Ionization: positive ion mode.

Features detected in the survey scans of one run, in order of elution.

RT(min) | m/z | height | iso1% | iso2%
13.76 | 101.073 | 1.6e1 | - | -
13.76 | 128.972 | 4.8e0 | - | -
13.77 | 241.890 | 3.1e1 | - | -
13.77 | 188.978 | 8.1e0 | - | -
13.77 | 113.019 | 2.8e1 | - | -
13.77 | 165.991 | 2.5e1 | - | -
13.77 | 125.970 | 9.1e0 | - | -
13.77 | 295.924 | 3.6e0 | - | -
13.77 | 306.904 | 3.0e0 | - | -
13.78 | 115.964 | 2.7e1 | - | -
13.78 | 142.994 | 2.1e1 | - | -
13.78 | 102.130 | 1.1e1 | - | -
13.78 | 167.987 | 7.1e0 | - | -
13.79 | 541.197 | 7.1e0 | - | -
13.80 | 101.505 | 1.2e1 | - | -
13.81 | 101.070 | 1.6e1 | - | -
13.81 | 161.971 | 6.4e0 | - | -
13.81 | 160.985 | 6.3e0 | - | -
13.82 | 285.924 | 6.1e0 | - | -
13.82 | 108.961 | 5.1e0 | - | -
13.83 | 548.521 | 3.0e0 | - | -
13.83 | 114.017 | 1.1e1 | - | -
13.84 | 101.509 | 1.3e1 | - | -
13.84 | 100.957 | 8.1e0 | - | -
13.84 | 185.988 | 8.1e0 | - | -
13.85 | 385.296 | 5.1e0 | - | -
13.85 | 110.518 | 5.1e0 | - | -
13.85 | 465.404 | 3.0e0 | - | -
13.86 | 141.954 | 2.1e1 | - | -
13.86 | 108.023 | 6.1e0 | - | -
13.87 | 151.979 | 4.4e0 | - | -
13.88 | 145.956 | 2.3e1 | - | -
13.88 | 101.012 | 1.3e1 | - | -
13.88 | 101.967 | 1.2e1 | - | -
13.88 | 195.998 | 1.0e1 | - | -
13.88 | 242.886 | 6.1e0 | - | -
13.89 | 137.964 | 1.0e1 | - | -
13.89 | 102.128 | 6.1e0 | - | -
13.90 | 385.291 | 4.1e0 | - | -
13.90 | 111.833 | 4.1e0 | - | -
13.90 | 408.825 | 2.0e0 | - | -
13.91 | 125.972 | 8.1e0 | - | -
13.91 | 639.181 | 5.1e0 | - | -
13.92 | 113.964 | 2.0e1 | - | -
13.92 | 282.916 | 8.7e0 | - | -
13.93 | 619.432 | 9.1e0 | - | -
13.93 | 109.519 | 5.1e0 | - | -
13.93 | 113.515 | 4.2e0 | - | -
13.93 | 382.343 | 3.0e0 | - | -
13.94 | 186.979 | 3.5e1 | - | -
13.94 | 154.974 | 1.4e1 | - | -
13.94 | 137.971 | 1.2e1 | - | -
13.94 | 101.506 | 1.1e1 | - | -
13.94 | 928.251 | 6.1e0 | - | -
13.94 | 109.019 | 4.1e0 | - | -
13.94 | 634.644 | 6.1e0 | - | -
13.96 | 417.239 | 8.1e0 | - | -
13.96 | 102.096 | 6.1e0 | - | -
13.96 | 268.898 | 5.1e0 | - | -
13.97 | 245.882 | 2.1e1 | - | -
13.97 | 155.973 | 5.1e0 | - | -
13.97 | 112.110 | 3.3e0 | - | -
13.98 | 241.892 | 2.2e1 | - | -
13.98 | 313.921 | 1.0e1 | - | -
13.99 | 313.909 | 1.4e1 | - | -
13.99 | 487.376 | 9.1e0 | - | -
13.99 | 256.917 | 1.2e1 | - | -
14.00 | 223.993 | 3.4e1 | - | -
14.00 | 154.967 | 1.4e1 | - | -
14.00 | 564.573 | 7.1e0 | - | -
14.01 | 113.016 | 2.9e1 | - | -
14.01 | 140.959 | 1.5e1 | - | -
14.01 | 146.983 | 8.1e0 | - | -
14.01 | 438.389 | 5.4e0 | - | -
14.02 | 141.959 | 3.0e1 | - | -
14.02 | 156.987 | 1.3e1 | - | -
14.02 | 125.968 | 1.3e1 | - | -
14.02 | 101.510 | 1.1e1 | - | -
14.03 | 658.508 | 6.7e0 | - | -
14.04 | 178.991 | 8.1e0 | - | -
14.04 | 160.977 | 6.8e0 | - | -
14.04 | 114.974 | 6.1e0 | - | -
14.04 | 172.985 | 4.1e0 | - | -
14.05 | 100.012 | 2.4e1 | - | -
14.05 | 115.965 | 2.2e1 | - | -
14.05 | 101.009 | 9.1e0 | - | -
14.05 | 293.905 | 5.1e0 | - | -
14.05 | 109.520 | 3.0e0 | - | -
14.05 | 247.878 | 5.1e0 | - | -
14.06 | 149.025 | 9.1e0 | - | -
14.07 | 244.895 | 1.5e1 | - | -
14.08 | 138.979 | 1.3e1 | - | -
14.08 | 117.965 | 1.0e1 | - | -
14.10 | 113.968 | 1.7e1 | - | -
14.10 | 108.967 | 3.0e0 | - | -
14.10 | 128.960 | 1.0e1 | - | -
14.10 | 594.603 | 5.1e0 | - | -
14.11 | 482.473 | 6.1e0 | - | -
14.12 | 114.015 | 1.5e1 | - | -
14.12 | 124.963 | 4.1e0 | - | -
14.13 | 165.991 | 2.0e1 | - | -
14.13 | 156.987 | 1.2e1 | - | -
14.13 | 103.956 | 8.0e0 | - | -
14.14 | 241.884 | 2.5e1 | - | -
14.14 | 663.476 | 1.1e1 | - | -
14.14 | 352.315 | 7.1e0 | - | -
14.15 | 270.103 | 2.3e1 | - | -
14.15 | 142.991 | 2.3e1 | - | -
14.15 | 311.256 | 2.2e1 | - | -
14.15 | 109.518 | 5.1e0 | - | -
14.15 | 149.024 | 5.1e0 | - | -
14.16 | 751.505 | 7.3e0 | - | -
14.16 | 188.977 | 6.1e0 | - | -
14.16 | 290.611 | 1.0e1 | - | -
14.16 | 795.564 | 4.1e0 | - | -
14.17 | 100.013 | 1.8e1 | - | -
14.17 | 526.431 | 1.6e1 | - | -
14.18 | 509.416 | 4.1e0 | - | -
14.19 | 113.020 | 3.6e1 | - | -
14.19 | 241.888 | 2.7e1 | - | -
14.19 | 354.952 | 3.0e0 | - | -
14.20 | 115.970 | 2.2e1 | - | -
14.20 | 505.258 | 2.1e1 | - | -
14.20 | 101.010 | 1.5e1 | - | -
14.21 | 180.985 | 7.1e0 | - | -
14.21 | 270.099 | 2.8e1 | - | -
14.21 | 145.962 | 2.4e1 | - | -
14.21 | 466.406 | 9.1e0 | - | -
14.21 | 524.515 | 5.1e0 | - | -
14.22 | 448.253 | 2.5e1 | - | -
14.22 | 117.962 | 1.4e1 | - | -
14.22 | 685.133 | 4.1e0 | - | -
14.22 | 273.166 | 4.1e0 | - | -
14.22 | 574.556 | 3.0e0 | - | -
14.23 | 223.989 | 3.7e1 | - | -
14.23 | 284.917 | 2.8e1 | - | -
14.24 | 539.195 | 2.6e1 | - | -
14.24 | 138.975 | 8.1e0 | - | -
14.25 | 111.973 | 5.1e0 | - | -
14.25 | 102.092 | 5.1e0 | - | -
14.26 | 125.970 | 7.8e0 | - | -
14.26 | 113.519 | 6.1e0 | - | -
14.27 | 141.986 | 3.4e1 | - | -
14.27 | 114.016 | 8.1e0 | - | -
14.27 | 522.503 | 5.1e0 | - | -
14.28 | 145.958 | 2.8e1 | - | -
14.28 | 639.121 | 1.2e1 | - | -
14.29 | 113.016 | 3.5e1 | - | -
14.29 | 101.508 | 1.2e1 | - | -
14.30 | 101.963 | 4.1e0 | - | -
14.32 | 112.965 | 7.1e0 | - | -
14.32 | 115.969 | 2.6e1 | - | -
14.32 | 102.130 | 1.4e1 | - | -
14.33 | 566.565 | 7.1e0 | - | -
14.34 | 284.917 | 2.2e1 | - | -
14.35 | 466.269 | 2.1e1 | - | -
14.35 | 154.975 | 1.3e1 | - | -
14.35 | 927.221 | 5.1e0 | - | -
14.36 | 245.884 | 2.9e1 | - | -
14.36 | 110.017 | 2.1e1 | - | -
14.36 | 156.995 | 8.1e0 | - | -
14.37 | 541.206 | 2.1e1 | - | -
14.37 | 158.963 | 1.7e1 | - | -
14.38 | 115.965 | 2.6e1 | - | -
14.38 | 221.991 | 3.0e0 | - | -
14.38 | 284.912 | 3.3e1 | - | -
14.38 | 145.955 | 2.0e1 | - | -
14.38 | 290.618 | 1.4e1 | - | -
14.38 | 149.021 | 8.1e0 | - | -
14.39 | 311.264 | 2.4e1 | - | -
14.39 | 443.335 | 1.5e1 | - | -
14.40 | 422.379 | 1.3e1 | - | -
14.40 | 496.455 | 7.1e0 | - | -
14.41 | 100.010 | 1.9e1 | - | -
14.41 | 101.511 | 1.6e1 | - | -
14.42 | 142.993 | 1.9e1 | - | -
14.43 | 539.204 | 2.4e1 | - | -
14.43 | 284.918 | 3.0e1 | - | -
14.43 | 271.107 | 1.4e1 | - | -
14.43 | 354.933 | 6.4e0 | - | -
14.44 | 541.195 | 2.0e1 | - | -
14.44 | 113.967 | 1.3e1 | - | -
14.44 | 602.569 | 5.1e0 | - | -
14.45 | 101.009 | 1.3e1 | - | -
14.45 | 596.613 | 8.1e0 | - | -
14.45 | 608.636 | 6.5e0 | - | -
14.47 | 223.990 | 3.0e1 | - | -
14.47 | 540.199 | 6.8e0 | - | -
14.47 | 582.592 | 6.1e0 | - | -
14.47 | 111.620 | 4.1e0 | - | -
14.48 | 165.992 | 1.7e1 | - | -
14.48 | 588.546 | 4.1e0 | - | -
14.49 | 311.258 | 1.9e1 | - | -
14.49 | 302.975 | 1.2e1 | - | -
14.49 | 117.963 | 1.0e1 | - | -
14.49 | 178.992 | 8.1e0 | - | -
14.49 | 522.505 | 7.1e0 | - | -
14.49 | 285.911 | 1.2e1 | - | -
14.50 | 448.267 | 1.5e1 | - | -
14.50 | 622.617 | 9.7e0 | - | -
